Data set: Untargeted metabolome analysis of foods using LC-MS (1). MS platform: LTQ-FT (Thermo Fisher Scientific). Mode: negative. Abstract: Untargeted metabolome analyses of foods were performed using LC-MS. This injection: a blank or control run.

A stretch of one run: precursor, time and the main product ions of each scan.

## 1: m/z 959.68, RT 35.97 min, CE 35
mz_array <- c(923.55)
intensity_array <- c(1000)

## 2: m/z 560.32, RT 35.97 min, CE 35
mz_array <- c(551.21, 492.64, 467.73, 516.84, 527.12, 468.97, 515.10, 532.75, 243.33, 458.38, 542.64, 464.80, 546.39, 460.92, 498.88, 287.93, 502.15, 513.85, 515.70, 538.46)
intensity_array <- c(1000, 903, 661, 627, 587, 482, 431, 311, 310, 284, 271, 222, 217, 204, 180, 160, 160, 152, 129, 108)

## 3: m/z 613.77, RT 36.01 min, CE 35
mz_array <- c(595.08, 567.21, 485.26, 592.24, 525.81, 569.73, 522.22, 556.94, 582.04, 568.08, 526.91, 584.66, 512.91, 557.60, 517.87, 370.94, 532.32, 605.30)
intensity_array <- c(1000, 954, 548, 394, 385, 281, 267, 266, 265, 221, 188, 159, 152, 127, 117, 112, 110, 87)

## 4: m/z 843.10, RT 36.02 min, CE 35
mz_array <- c(824.92, 790.23, 774.93, 828.62, 801.49)
intensity_array <- c(1000, 695, 454, 208, 154)

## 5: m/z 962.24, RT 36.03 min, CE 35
mz_array <- c(894.65, 915.86, 953.37, 924.29, 921.13, 850.76, 943.58, 909.56)
intensity_array <- c(1000, 837, 450, 321, 277, 259, 186, 185)

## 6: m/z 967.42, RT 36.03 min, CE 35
mz_array <- c(806.99, 921.30, 959.36, 944.32, 948.66, 932.61)
intensity_array <- c(1000, 608, 532, 312, 183, 125)

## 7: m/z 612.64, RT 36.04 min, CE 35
mz_array <- c(566.89, 593.76, 568.48, 589.30, 526.84, 525.17, 575.23, 436.67, 574.06, 501.90, 550.61, 376.90, 437.90, 547.94)
intensity_array <- c(1000, 591, 537, 509, 417, 323, 259, 245, 204, 185, 180, 169, 168, 125)

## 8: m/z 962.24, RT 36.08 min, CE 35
mz_array <- c(910.95, 893.78, 859.52, 917.88, 950.78, 937.57, 943.39, 926.24, 927.38, 944.51, 843.48)
intensity_array <- c(1000, 638, 595, 541, 481, 457, 455, 432, 215, 213, 153)

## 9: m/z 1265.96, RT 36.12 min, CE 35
mz_array <- c(1105.92, 1006.07, 1266.29)
intensity_array <- c(1000, 329, 79)

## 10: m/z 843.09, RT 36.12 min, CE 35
mz_array <- c(796.81, 806.64, 814.29, 507.43, 656.93, 825.14, 803.85, 383.34)
intensity_array <- c(1000, 401, 316, 262, 248, 247, 221, 138)

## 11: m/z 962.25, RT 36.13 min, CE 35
mz_array <- c(938.86, 906.12, 915.70, 943.47)
intensity_array <- c(1000, 604, 173, 146)

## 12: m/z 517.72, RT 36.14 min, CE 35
mz_array <- c(495.41, 508.59, 476.72, 471.01, 468.22, 483.11, 472.06, 499.92, 474.18, 485.95, 295.02, 510.94)
intensity_array <- c(1000, 795, 708, 703, 442, 370, 293, 287, 223, 204, 154, 72)

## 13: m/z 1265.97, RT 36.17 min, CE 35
mz_array <- c(1105.93, 1005.84)
intensity_array <- c(1000, 144)

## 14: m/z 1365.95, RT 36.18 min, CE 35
mz_array <- c(1319.73)
intensity_array <- c(1000)

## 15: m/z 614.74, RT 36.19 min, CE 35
mz_array <- c(568.50, 570.75, 519.19, 596.05, 569.78, 529.20, 436.76, 592.35, 485.07, 469.02, 569.17, 597.78)
intensity_array <- c(1000, 593, 547, 437, 390, 264, 156, 106, 99, 93, 91, 83)

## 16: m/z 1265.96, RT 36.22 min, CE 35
mz_array <- c(1105.97, 1006.08, 1245.57, 1183.16)
intensity_array <- c(1000, 455, 223, 84)

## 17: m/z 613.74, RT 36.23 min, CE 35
mz_array <- c(595.73, 586.15, 604.49, 577.14, 599.87, 329.33, 596.73, 567.76)
intensity_array <- c(1000, 861, 843, 448, 440, 286, 139, 75)

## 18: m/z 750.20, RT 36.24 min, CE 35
mz_array <- c(742.73, 731.81, 688.54, 704.86, 721.31, 737.37, 598.93, 750.41, 719.17, 575.93, 477.95, 510.95, 711.91, 657.95, 640.60, 703.84, 687.75, 740.34)
intensity_array <- c(1000, 989, 818, 701, 658, 569, 566, 562, 522, 486, 348, 343, 340, 291, 263, 232, 203, 176)

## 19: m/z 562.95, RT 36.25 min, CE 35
mz_array <- c(554.59, 540.12, 526.83, 553.60, 530.96, 463.74, 519.67, 542.99, 437.05, 519.05, 545.03, 516.88, 546.23)
intensity_array <- c(1000, 903, 749, 644, 627, 600, 518, 427, 369, 222, 203, 202, 163)

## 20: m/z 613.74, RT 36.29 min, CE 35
mz_array <- c(590.22, 575.88, 566.77, 549.35, 596.66, 545.01, 568.19, 528.87, 558.60, 598.84, 311.24, 594.98, 337.44, 481.89, 523.88, 503.89, 498.52)
intensity_array <- c(1000, 682, 662, 401, 378, 346, 328, 283, 204, 204, 202, 177, 162, 148, 123, 95, 94)

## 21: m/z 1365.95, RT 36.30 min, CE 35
mz_array <- c(1364.33)
intensity_array <- c(1000)

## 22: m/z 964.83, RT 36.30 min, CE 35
mz_array <- c(918.53, 942.19, 874.28, 965.08, 904.61)
intensity_array <- c(1000, 339, 278, 228, 113)

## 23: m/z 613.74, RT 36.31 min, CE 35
mz_array <- c(545.86, 596.03, 528.47, 518.01, 591.14, 422.25, 354.39, 550.82, 569.46, 423.34, 567.29, 596.96, 538.94, 571.71, 605.48, 587.75)
intensity_array <- c(1000, 890, 651, 605, 599, 552, 344, 274, 261, 224, 200, 199, 181, 170, 154, 115)

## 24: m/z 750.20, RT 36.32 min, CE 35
mz_array <- c(703.76, 727.42, 740.85, 620.68, 662.54)
intensity_array <- c(1000, 484, 445, 240, 117)

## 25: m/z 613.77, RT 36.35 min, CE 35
mz_array <- c(568.17, 605.08, 594.99, 596.06, 564.08, 573.95, 590.89, 551.88, 588.61, 545.78, 596.95, 532.15, 373.90, 518.37)
intensity_array <- c(1000, 469, 380, 357, 272, 200, 191, 190, 166, 122, 103, 96, 74, 34)

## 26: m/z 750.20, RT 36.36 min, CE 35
mz_array <- c(713.57, 741.08, 714.47, 703.71, 661.59, 705.03, 732.84, 690.78, 685.61, 731.88, 708.87, 618.03)
intensity_array <- c(1000, 636, 570, 456, 350, 319, 300, 239, 168, 167, 145, 125)

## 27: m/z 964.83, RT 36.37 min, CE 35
mz_array <- c(956.47, 756.11, 942.30, 836.83, 918.67)
intensity_array <- c(1000, 436, 323, 296, 160)

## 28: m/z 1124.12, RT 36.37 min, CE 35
mz_array <- c(1045.07, 975.54)
intensity_array <- c(1000, 101)

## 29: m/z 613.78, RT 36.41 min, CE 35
mz_array <- c(590.64, 566.88, 545.77, 569.73, 571.90, 596.00, 567.99, 529.58, 459.90, 549.93, 584.37)
intensity_array <- c(1000, 669, 548, 536, 429, 413, 408, 260, 178, 176, 147)

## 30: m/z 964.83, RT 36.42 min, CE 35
mz_array <- c(964.67)
intensity_array <- c(1000)

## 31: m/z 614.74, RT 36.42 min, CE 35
mz_array <- c(576.90, 595.67, 603.15, 592.12, 531.67, 578.85, 605.05, 614.86, 478.13, 535.19, 501.16, 546.86, 527.79, 577.79, 540.78, 448.35, 571.64)
intensity_array <- c(1000, 524, 464, 346, 323, 268, 233, 228, 218, 213, 173, 147, 147, 147, 134, 108, 84)

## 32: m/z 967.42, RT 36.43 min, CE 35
mz_array <- c(806.86, 949.30, 951.81, 930.76, 959.47, 937.00)
intensity_array <- c(1000, 276, 158, 135, 103, 89)

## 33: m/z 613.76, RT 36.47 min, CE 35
mz_array <- c(604.45, 568.24, 586.27, 567.22, 614.08, 570.28, 545.87, 597.07, 585.28, 549.19, 589.29, 539.56, 571.03, 524.06, 569.21, 578.16, 393.26, 359.23, 485.77, 440.31, 385.42, 554.99)
intensity_array <- c(1000, 906, 694, 395, 251, 234, 217, 217, 213, 192, 188, 183, 151, 146, 140, 137, 137, 119, 114, 111, 107, 104)

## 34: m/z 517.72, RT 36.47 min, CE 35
mz_array <- c(500.00, 508.49, 494.31, 484.88, 471.93, 499.01, 488.78, 459.84, 399.86, 419.91, 473.09, 401.15)
intensity_array <- c(1000, 299, 291, 280, 210, 199, 199, 173, 102, 95, 60, 39)

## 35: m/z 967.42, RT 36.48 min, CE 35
mz_array <- c(807.12, 940.63, 731.90, 926.89, 526.90, 921.54, 920.48, 948.12, 795.23, 892.40)
intensity_array <- c(1000, 846, 657, 617, 562, 526, 226, 206, 167, 123)

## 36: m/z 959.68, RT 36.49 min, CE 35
mz_array <- c(899.75, 941.73, 943.68, 729.71, 927.06)
intensity_array <- c(1000, 874, 368, 331, 293)

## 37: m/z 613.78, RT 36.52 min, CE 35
mz_array <- c(595.87, 568.04, 590.38, 548.97, 466.87, 561.86, 570.01, 605.40, 567.25, 596.75, 540.96, 604.33, 367.07, 549.89, 477.86, 586.75)
intensity_array <- c(1000, 260, 260, 226, 223, 220, 220, 213, 199, 182, 172, 142, 106, 96, 70, 40)

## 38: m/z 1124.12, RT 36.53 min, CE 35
mz_array <- c(1105.64, 1064.53)
intensity_array <- c(1000, 776)

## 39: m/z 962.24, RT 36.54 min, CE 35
mz_array <- c(943.75, 939.18, 895.40, 944.55, 953.00, 915.49, 825.71)
intensity_array <- c(1000, 663, 486, 243, 181, 106, 74)

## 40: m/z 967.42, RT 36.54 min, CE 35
mz_array <- c(807.04, 953.38, 948.70, 939.65)
intensity_array <- c(1000, 363, 336, 198)

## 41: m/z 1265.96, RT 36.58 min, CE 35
mz_array <- c(1105.86, 1247.35, 1006.11)
intensity_array <- c(1000, 134, 38)

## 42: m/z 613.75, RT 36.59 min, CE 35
mz_array <- c(589.89, 604.57, 566.90, 567.86, 484.36, 569.93, 466.84, 591.11, 471.55, 580.37, 517.15, 412.71, 514.68)
intensity_array <- c(1000, 803, 791, 714, 664, 541, 407, 312, 247, 190, 156, 118, 105)

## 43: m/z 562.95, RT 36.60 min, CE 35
mz_array <- c(504.99, 539.77, 516.58, 490.27, 562.85, 317.08, 532.80, 541.90, 306.99, 302.50, 544.93, 444.72, 545.90, 483.37, 519.24, 507.57, 521.85, 474.86, 192.06)
intensity_array <- c(1000, 756, 404, 331, 308, 248, 231, 230, 203, 200, 193, 164, 153, 119, 81, 80, 70, 65, 59)

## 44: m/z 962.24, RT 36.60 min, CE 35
mz_array <- c(961.90, 915.28, 876.57, 903.35, 953.49, 917.60)
intensity_array <- c(1000, 345, 233, 159, 157, 142)

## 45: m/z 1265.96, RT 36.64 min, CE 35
mz_array <- c(1105.89, 1079.62, 1006.34)
intensity_array <- c(1000, 143, 98)

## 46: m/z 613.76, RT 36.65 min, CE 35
mz_array <- c(590.32, 567.61, 596.58, 585.42, 329.28, 604.30, 579.31, 583.56, 568.27, 546.12, 569.56, 582.80, 576.92, 496.02, 416.65, 244.02)
intensity_array <- c(1000, 755, 651, 646, 545, 481, 453, 439, 438, 413, 374, 254, 232, 191, 143, 120)

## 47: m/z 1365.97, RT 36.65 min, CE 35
mz_array <- c(1205.87)
intensity_array <- c(1000)

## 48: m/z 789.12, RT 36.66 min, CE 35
mz_array <- c(780.14, 742.75, 766.54, 734.70, 585.28, 719.27)
intensity_array <- c(1000, 943, 439, 245, 217, 171)

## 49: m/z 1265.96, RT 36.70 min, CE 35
mz_array <- c(1105.91, 1222.06, 1247.10, 1245.92)
intensity_array <- c(1000, 160, 71, 44)

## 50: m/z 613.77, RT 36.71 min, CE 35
mz_array <- c(538.64, 591.93, 605.73, 595.84, 567.80, 569.76, 584.95, 521.07, 515.24, 613.82, 546.14)
intensity_array <- c(1000, 600, 530, 385, 359, 334, 279, 237, 201, 177, 108)

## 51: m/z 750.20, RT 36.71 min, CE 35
mz_array <- c(731.69, 705.40, 704.69, 687.06, 703.87, 594.88)
intensity_array <- c(1000, 425, 250, 222, 193, 141)

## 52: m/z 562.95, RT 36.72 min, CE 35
mz_array <- c(517.09, 500.86, 416.83, 403.06, 553.68, 470.68, 516.07, 504.91, 517.79, 417.87, 534.95, 501.78, 526.90, 493.97, 518.80, 544.85, 554.73)
intensity_array <- c(1000, 847, 710, 628, 509, 445, 425, 393, 389, 328, 283, 276, 264, 234, 229, 145, 118)

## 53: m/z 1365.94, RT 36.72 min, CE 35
mz_array <- c(1325.40, 526.11, 543.75)
intensity_array <- c(1000, 179, 83)

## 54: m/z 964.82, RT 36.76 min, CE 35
mz_array <- c(928.41, 889.99, 946.62, 921.47, 918.80)
intensity_array <- c(1000, 444, 375, 310, 215)

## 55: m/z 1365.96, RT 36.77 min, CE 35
mz_array <- c(1279.35, 1106.03)
intensity_array <- c(1000, 538)

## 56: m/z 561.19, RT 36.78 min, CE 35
mz_array <- c(552.42, 532.81, 515.18, 493.03, 543.79, 514.50, 543.01, 520.98, 537.86, 516.78, 464.92, 518.11, 425.12, 472.44)
intensity_array <- c(1000, 399, 363, 347, 333, 321, 314, 245, 227, 177, 105, 74, 68, 43)

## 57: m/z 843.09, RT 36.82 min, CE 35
mz_array <- c(824.65, 796.59, 727.38, 797.20, 829.25, 825.26, 807.42, 674.65, 817.77, 567.83, 774.84)
intensity_array <- c(1000, 676, 406, 291, 200, 136, 129, 126, 100, 93, 76)

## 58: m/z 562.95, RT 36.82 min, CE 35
mz_array <- c(416.99, 519.14, 539.97, 517.05, 538.48, 544.95, 516.40, 494.93, 530.83, 546.17, 405.07, 278.88, 526.95, 217.08)
intensity_array <- c(1000, 941, 815, 762, 562, 494, 462, 454, 422, 396, 297, 174, 65, 64)

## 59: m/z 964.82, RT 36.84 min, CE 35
mz_array <- c(920.31, 696.08, 915.11, 957.70, 964.43)
intensity_array <- c(1000, 700, 473, 287, 279)

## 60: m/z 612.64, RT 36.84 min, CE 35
mz_array <- c(569.02, 567.04, 577.22, 593.89, 495.58, 612.99, 551.47, 594.80, 547.71, 565.88, 542.76, 581.85, 552.90, 550.05)
intensity_array <- c(1000, 600, 428, 400, 358, 288, 208, 204, 192, 190, 132, 118, 116, 62)

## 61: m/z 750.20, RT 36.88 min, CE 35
mz_array <- c(736.80, 727.12, 704.58, 703.84, 679.52, 640.62, 295.17)
intensity_array <- c(1000, 903, 562, 469, 253, 201, 170)

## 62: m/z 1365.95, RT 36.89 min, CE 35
mz_array <- c(1206.12)
intensity_array <- c(1000)

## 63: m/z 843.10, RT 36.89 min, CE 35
mz_array <- c(790.70, 824.29, 828.03, 787.82, 774.38, 822.68, 825.35)
intensity_array <- c(1000, 338, 283, 158, 148, 128, 76)
